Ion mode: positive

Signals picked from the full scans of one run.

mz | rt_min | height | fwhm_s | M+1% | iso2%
415.351 | 5.88 | 1.3e4 | 3 | 25 | -
478.291 | 5.88 | 3.2e3 | 2 | 22 | -
216.083 | 5.88 | 2.4e3 | 2 | - | -
495.323 | 5.90 | 4.4e3 | 3 | - | -
256.954 | 5.90 | 3.6e3 | 19 | - | -
125.085 | 5.90 | 4.0e3 | 11 | - | -
359.235 | 5.90 | 2.8e3 | 2 | - | -
568.334 | 5.90 | 2.3e3 | 2 | 35 | -
361.274 | 5.90 | 2.3e3 | 6 | - | -
502.292 | 5.91 | 4.1e3 | 3 | 31 | -
279.647 | 5.91 | 6.5e3 | 3 | - | -
542.320 | 5.91 | 2.5e3 | 3 | - | -
544.342 | 5.92 | 6.3e3 | 3 | 29 | -
400.274 | 5.92 | 2.5e3 | 3 | - | -
544.336 | 5.93 | 6.0e3 | 3 | 30 | -
234.040 | 5.93 | 3.0e3 | 25 | - | -
278.027 | 5.94 | 2.6e3 | 3 | - | -
359.236 | 5.95 | 2.6e3 | 2 | - | -
629.547 | 5.95 | 2.4e3 | 37 | 34 | -
272.936 | 5.95 | 8.0e3 | 7 | - | -
241.973 | 5.95 | 2.3e3 | 4 | - | -
216.950 | 5.95 | 2.3e3 | 27 | - | -
278.024 | 5.96 | 2.5e3 | 3 | - | -
260.638 | 5.96 | 6.9e3 | 2 | - | -
257.975 | 5.96 | 2.9e3 | 3 | - | -
273.958 | 5.96 | 2.5e3 | 3 | - | -
439.195 | 5.96 | 2.4e3 | 3 | - | -
504.306 | 5.96 | 2.3e3 | 4 | - | -
526.292 | 5.97 | 8.6e3 | 3 | - | -
125.083 | 5.97 | 4.0e3 | 7 | - | -
241.976 | 5.98 | 2.3e3 | 11 | - | -
359.241 | 5.98 | 2.6e3 | 6 | - | -
303.647 | 5.99 | 7.8e3 | 3 | 28 | -
473.200 | 5.99 | 4.3e3 | 3 | 31 | -
337.271 | 5.99 | 2.6e3 | 4 | - | -
216.086 | 5.99 | 2.5e3 | 3 | - | -
500.272 | 6.00 | 3.0e3 | 3 | - | -
460.274 | 6.00 | 2.8e3 | 8 | 32 | -
479.185 | 6.00 | 2.6e3 | 3 | - | -
457.400 | 6.01 | 1.0e4 | 3 | - | -
61.008 | 6.01 | 8.4e3 | 232 | - | -
659.248 | 6.01 | 3.8e3 | 4 | 32 | -
257.975 | 6.01 | 3.0e3 | 2 | - | -
188.919 | 6.01 | 1.3e4 | 1 | - | -
101.950 | 6.01 | 1.1e4 | 1 | - | -
318.877 | 6.01 | 1.1e4 | 2 | - | -
231.908 | 6.01 | 1.1e4 | 8 | - | -
273.955 | 6.01 | 6.0e3 | 4 | - | -
100.110 | 6.01 | 3.8e3 | 1 | - | -
204.891 | 6.01 | 3.6e3 | 5 | - | -
370.351 | 6.01 | 2.5e3 | 2 | - | -
343.192 | 6.01 | 2.3e3 | 1 | - | -
132.055 | 6.01 | 2.2e3 | 18 | - | -
399.769 | 6.02 | 5.1e3 | 92 | - | -
758.568 | 6.02 | 2.6e3 | 5 | - | -
520.575 | 6.02 | 1.2e4 | 2 | - | -
321.623 | 6.02 | 8.0e3 | 2 | 37 | -
603.295 | 6.02 | 5.6e3 | 3 | - | -
459.356 | 6.02 | 4.8e3 | 3 | - | -
786.598 | 6.02 | 4.0e3 | 55 | - | -
566.326 | 6.02 | 3.7e3 | 3 | - | -
313.635 | 6.02 | 3.6e3 | 3 | 40 | -
643.277 | 6.02 | 3.3e3 | 4 | - | -
606.553 | 6.02 | 2.9e3 | 32 | - | -
437.198 | 6.02 | 2.8e3 | 2 | - | -
271.660 | 6.03 | 7.7e3 | 2 | - | -
327.075 | 6.03 | 5.2e3 | 3 | - | -
566.317 | 6.03 | 3.7e3 | 3 | - | -
628.295 | 6.03 | 2.6e3 | 3 | - | -
413.272 | 6.04 | 2.4e3 | 29 | - | -
255.942 | 6.05 | 1.2e4 | 3 | - | -
436.282 | 6.05 | 4.0e3 | 4 | - | -
160.986 | 6.06 | 5.2e3 | 15 | - | -
156.984 | 6.06 | 2.3e3 | 8 | - | -
229.139 | 6.07 | 4.3e3 | 14 | - | -
577.512 | 6.07 | 2.5e3 | 3 | - | -
219.896 | 6.07 | 2.4e3 | 10 | - | -
257.979 | 6.08 | 2.8e3 | 6 | - | -
330.335 | 6.09 | 8.3e3 | 3 | 24 | -
126.991 | 6.09 | 4.2e3 | 3 | - | -
216.086 | 6.09 | 2.3e3 | 5 | - | -
255.945 | 6.10 | 1.3e4 | 13 | - | -
448.340 | 6.10 | 3.0e3 | 3 | - | -
266.247 | 6.10 | 2.9e3 | 3 | - | -
272.936 | 6.11 | 7.6e3 | 4 | - | -
261.110 | 6.11 | 3.2e3 | 3 | - | -
466.294 | 6.11 | 2.6e3 | 3 | - | -
255.010 | 6.11 | 3.0e3 | 20 | - | -
424.279 | 6.12 | 5.7e3 | 3 | - | -
225.911 | 6.12 | 5.1e3 | 106 | - | -
369.351 | 6.12 | 2.8e3 | 98 | - | -
508.341 | 6.13 | 7.6e3 | 3 | 26 | -
509.337 | 6.13 | 2.4e3 | 3 | - | -
278.024 | 6.14 | 2.5e3 | 3 | - | -
532.381 | 6.14 | 2.4e3 | 8 | - | -
454.291 | 6.15 | 1.4e4 | 3 | 22 | -
313.272 | 6.15 | 1.1e4 | 3 | - | -
246.623 | 6.15 | 4.2e3 | 3 | - | -
476.271 | 6.15 | 2.7e3 | 3 | - | -
365.132 | 6.15 | 2.5e3 | 4 | 31 | -
